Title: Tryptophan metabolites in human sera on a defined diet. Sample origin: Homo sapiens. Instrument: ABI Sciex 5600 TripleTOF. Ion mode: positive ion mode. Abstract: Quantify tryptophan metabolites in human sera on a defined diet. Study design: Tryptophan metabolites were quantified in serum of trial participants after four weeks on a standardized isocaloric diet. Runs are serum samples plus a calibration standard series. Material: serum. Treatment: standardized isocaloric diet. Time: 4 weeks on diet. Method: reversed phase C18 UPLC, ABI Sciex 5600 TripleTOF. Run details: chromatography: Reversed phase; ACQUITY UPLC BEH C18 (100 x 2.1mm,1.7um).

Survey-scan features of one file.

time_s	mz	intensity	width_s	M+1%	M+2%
1102	239.174	1.8e2	21	-	-
1102	431.403	1.7e2	18	-	-
1102	493.448	1.6e2	37	-	-
1102	351.346	1.6e2	14	-	-
1102	334.204	1.5e2	14	-	-
1102	315.293	1.5e2	14	-	-
1102	241.279	1.5e2	14	-	-
1102	402.816	1.4e2	16	-	-
1102	371.143	1.4e2	11	-	-
1102	363.324	1.4e2	23	-	-
1102	251.155	1.3e2	18	-	-
1102	295.186	1.2e2	25	-	-
1102	164.160	1.2e2	30	-	-
1102	410.813	1.2e2	23	-	-
1102	167.048	1.1e2	21	-	-
1102	372.819	1.1e2	18	-	-
1102	150.040	1.1e2	16	-	-
1102	383.836	1.0e2	25	-	-
1102	351.221	8.9e1	16	-	-
1102	158.169	7.5e1	64	-	-
1102	405.881	7.2e1	21	-	-
1102	379.296	6.9e1	14	-	-
1102	327.240	6.4e1	28	-	-
1102	123.127	5.3e1	37	-	-
1102	373.262	4.6e1	28	-	-
1104	322.302	4.8e2	14	14	-
1104	226.206	1.2e2	34	-	-
1104	401.313	1.1e2	69	-	-
1104	83.092	7.6e1	14	-	-
1104	121.112	6.5e1	51	-	-
1104	111.089	5.6e1	28	-	-
1104	107.095	5.4e1	21	-	-
1106	211.192	2.4e2	11	-	-
1106	197.174	2.0e2	7	-	-
1106	185.173	1.9e2	21	-	-
1106	183.157	1.8e2	14	-	-
1106	111.126	1.6e2	16	-	-
1106	199.190	1.5e2	14	-	-
1106	393.249	1.5e2	18	-	-
1106	339.328	1.2e2	12	-	-
